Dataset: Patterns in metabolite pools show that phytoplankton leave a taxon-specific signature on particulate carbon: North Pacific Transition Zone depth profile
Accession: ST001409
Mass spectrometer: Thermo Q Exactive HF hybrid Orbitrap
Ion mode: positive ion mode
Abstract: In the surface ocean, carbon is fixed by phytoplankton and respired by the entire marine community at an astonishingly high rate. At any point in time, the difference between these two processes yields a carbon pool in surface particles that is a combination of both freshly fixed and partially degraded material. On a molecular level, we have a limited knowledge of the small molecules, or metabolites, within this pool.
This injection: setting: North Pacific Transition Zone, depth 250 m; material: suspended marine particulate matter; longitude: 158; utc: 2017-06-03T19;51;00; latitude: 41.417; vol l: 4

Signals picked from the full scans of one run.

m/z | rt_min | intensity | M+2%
239.021 | 13.83 | 3.3e5 | -
82.014 | 13.83 | 3.2e5 | -
130.967 | 13.83 | 2.4e5 | -
180.044 | 13.85 | 5.7e5 | -
125.038 | 13.91 | 1.6e6 | -
165.071 | 13.96 | 3.9e5 | -
122.007 | 13.96 | 1.9e5 | -
139.018 | 13.97 | 2.1e6 | -
225.021 | 13.99 | 2.4e5 | -
237.987 | 13.99 | 1.6e5 | -
199.042 | 14.00 | 4.5e5 | -
166.064 | 14.02 | 2.1e6 | -
111.056 | 14.03 | 2.5e5 | -
64.016 | 14.11 | 2.9e5 | -
124.044 | 14.22 | 4.8e5 | -
181.031 | 14.26 | 1.1e6 | -
143.049 | 14.31 | 3.4e5 | -
97.992 | 14.32 | 5.7e5 | -
183.029 | 14.32 | 3.1e5 | -
142.052 | 14.32 | 2.8e5 | -
88.076 | 14.41 | 3.3e5 | -
123.041 | 14.48 | 1.1e7 | -
141.051 | 14.48 | 2.3e6 | -
114.092 | 14.48 | 5.4e5 | -
197.009 | 14.48 | 3.7e5 | -
118.123 | 14.48 | 2.3e5 | -
122.007 | 14.48 | 2.2e5 | -
125.082 | 14.51 | 1.9e5 | -
64.016 | 14.54 | 3.0e5 | -
166.046 | 14.61 | 6.9e5 | -
369.051 | 14.61 | 2.3e5 | -
246.021 | 14.66 | 8.7e5 | -
116.144 | 14.67 | 1.2e6 | -
94.546 | 14.67 | 1.6e5 | -
294.975 | 14.69 | 3.8e5 | -
333.969 | 14.69 | 3.7e5 | -
494.869 | 14.69 | 1.5e5 | -
133.028 | 14.70 | 2.7e7 | -
465.926 | 14.70 | 4.4e6 | -
276.965 | 14.70 | 1.8e6 | -
467.922 | 14.70 | 1.4e6 | 13
365.011 | 14.70 | 1.1e6 | -
393.955 | 14.70 | 9.3e5 | 9
460.983 | 14.70 | 5.4e5 | -
232.991 | 14.70 | 3.7e5 | -
318.992 | 14.70 | 3.3e5 | -
292.942 | 14.70 | 3.3e5 | -
366.909 | 14.70 | 3.1e5 | -
364.013 | 14.70 | 3.0e5 | -
650.501 | 14.70 | 3.0e5 | -
596.897 | 14.70 | 2.6e5 | -
147.984 | 14.70 | 2.5e5 | -
116.001 | 14.70 | 2.1e5 | -
699.908 | 14.70 | 1.6e5 | -
248.022 | 14.72 | 2.0e7 | 9
363.015 | 14.72 | 8.7e6 | -
593.003 | 14.72 | 8.5e6 | 23
478.010 | 14.72 | 7.0e6 | -
707.997 | 14.72 | 5.9e6 | 28
230.995 | 14.72 | 4.1e6 | -
822.991 | 14.72 | 2.1e6 | 32
580.920 | 14.72 | 2.0e6 | 39
135.024 | 14.72 | 1.3e6 | -
480.005 | 14.72 | 1.3e6 | -
810.908 | 14.72 | 8.1e5 | 51
575.977 | 14.72 | 8.0e5 | 26
765.495 | 14.72 | 4.8e5 | 21
345.989 | 14.72 | 2.4e5 | -
95.044 | 14.72 | 2.1e5 | -
134.027 | 14.72 | 2.1e5 | -
596.996 | 14.72 | 2.1e5 | -
690.972 | 14.72 | 1.9e5 | -
319.988 | 14.73 | 4.7e5 | -
114.559 | 14.73 | 3.8e5 | -
881.487 | 14.73 | 3.2e5 | 12
711.892 | 14.73 | 2.0e5 | -
391.958 | 14.75 | 3.6e6 | -
317.991 | 14.75 | 2.1e6 | -
695.914 | 14.75 | 1.8e6 | 43
249.020 | 14.75 | 3.9e5 | -
84.064 | 14.75 | 3.3e5 | -
135.032 | 14.75 | 2.5e5 | -
407.936 | 14.75 | 2.4e5 | -
711.991 | 14.75 | 2.0e5 | -
466.926 | 14.76 | 7.1e5 | -
481.904 | 14.76 | 3.9e5 | -
479.008 | 14.76 | 3.5e5 | -
880.488 | 14.76 | 3.5e5 | -
250.026 | 14.76 | 3.1e5 | -
368.943 | 14.76 | 2.3e5 | -
252.977 | 14.76 | 2.1e5 | -
94.546 | 14.76 | 1.9e5 | -
350.932 | 14.78 | 7.7e5 | 26
134.025 | 14.78 | 1.9e5 | -
367.958 | 14.78 | 1.9e5 | -
651.499 | 14.78 | 1.7e5 | -
103.956 | 14.84 | 2.4e5 | -
95.044 | 14.86 | 2.2e5 | -
137.983 | 14.87 | 2.2e5 | -
245.025 | 14.90 | 7.4e5 | 8
144.982 | 14.92 | 1.3e7 | -
94.546 | 14.92 | 1.5e5 | -
278.961 | 14.93 | 3.8e5 | -
292.014 | 14.93 | 3.7e5 | -
277.965 | 14.95 | 2.7e5 | -
190.957 | 14.95 | 2.1e5 | -
188.958 | 14.98 | 2.3e5 | -
265.004 | 15.00 | 6.2e5 | -
97.992 | 15.00 | 2.0e5 | -
250.988 | 15.01 | 5.7e6 | -
146.980 | 15.01 | 5.6e6 | -
268.014 | 15.01 | 6.1e5 | -
145.986 | 15.01 | 5.7e5 | -
203.998 | 15.04 | 1.9e5 | -
94.546 | 15.06 | 1.8e5 | -
84.081 | 15.11 | 6.2e5 | -
244.024 | 15.12 | 5.3e6 | -
221.008 | 15.12 | 5.2e5 | -
260.001 | 15.14 | 6.8e5 | -
95.044 | 15.15 | 1.8e5 | -
90.092 | 15.18 | 4.5e5 | -
204.995 | 15.23 | 2.4e5 | -
218.975 | 15.23 | 2.2e5 | -
202.997 | 15.24 | 1.7e6 | -
97.992 | 15.29 | 3.0e5 | -
101.071 | 15.38 | 3.5e5 | -
237.911 | 15.46 | 3.0e5 | -
111.056 | 15.46 | 2.3e5 | -
62.061 | 15.54 | 5.0e6 | -
338.342 | 15.54 | 3.6e5 | -
282.279 | 15.54 | 2.9e5 | -
182.032 | 15.60 | 3.0e5 | -
99.056 | 15.60 | 2.3e5 | -
276.196 | 15.60 | 2.0e5 | -
235.913 | 15.61 | 1.4e6 | -
312.041 | 15.61 | 3.1e5 | -
233.915 | 15.67 | 1.4e6 | -
84.064 | 15.84 | 2.4e5 | -
420.901 | 15.86 | 1.6e5 | -
88.076 | 16.23 | 2.7e5 | -
284.004 | 16.46 | 1.7e5 | 33
64.016 | 16.61 | 1.8e5 | -
88.076 | 16.66 | 2.8e5 | -
224.979 | 16.77 | 1.7e5 | -
126.066 | 16.84 | 2.8e5 | -
88.076 | 16.98 | 2.9e5 | -
99.056 | 17.24 | 2.0e5 | -
126.066 | 17.30 | 3.1e5 | -
111.056 | 17.36 | 2.3e5 | -
175.119 | 17.78 | 2.2e5 | -
88.076 | 18.05 | 3.1e5 | -
99.056 | 18.08 | 2.0e5 | -
164.067 | 18.44 | 1.2e7 | 15
88.076 | 18.67 | 3.1e5 | -
64.016 | 18.76 | 2.7e5 | -
353.936 | 18.88 | 7.9e5 | -
355.934 | 18.90 | 3.5e5 | -
118.123 | 18.90 | 2.3e5 | -
88.076 | 18.98 | 3.1e5 | -
126.066 | 19.05 | 2.9e5 | -
118.065 | 19.11 | 3.3e5 | -
88.076 | 19.13 | 3.2e5 | -
183.029 | 19.24 | 2.8e5 | -
197.009 | 19.33 | 4.0e5 | -
225.021 | 19.35 | 2.2e5 | -
64.016 | 19.42 | 2.8e5 | -
257.933 | 19.42 | 2.6e5 | -
111.056 | 19.51 | 2.1e5 | -
61.040 | 19.67 | 1.1e6 | -
181.031 | 19.74 | 9.7e5 | -
239.021 | 19.76 | 3.0e5 | -
118.065 | 19.85 | 3.1e5 | -
199.042 | 19.93 | 4.3e5 | -
118.065 | 20.04 | 3.0e5 | -
88.076 | 20.11 | 3.3e5 | -
313.000 | 20.13 | 3.4e5 | -
88.076 | 20.27 | 3.4e5 | -
126.066 | 20.27 | 2.3e5 | -
88.076 | 20.84 | 3.3e5 | -
122.007 | 20.98 | 2.5e5 | -
90.092 | 20.99 | 4.5e5 | -
88.076 | 21.08 | 3.1e5 | -
143.049 | 21.18 | 4.0e5 | -
141.051 | 21.33 | 2.7e6 | -
151.035 | 21.39 | 6.7e5 | -
180.044 | 21.41 | 5.2e5 | -
132.965 | 21.44 | 2.0e5 | -
74.097 | 21.48 | 2.1e6 | -
237.987 | 21.59 | 2.1e5 | -
60.056 | 21.65 | 2.1e5 | -
64.017 | 21.95 | 9.5e5 | -
105.043 | 21.95 | 2.7e5 | -
128.954 | 21.96 | 2.5e6 | -
62.982 | 21.96 | 6.4e5 | -
122.007 | 21.98 | 1.1e6 | -
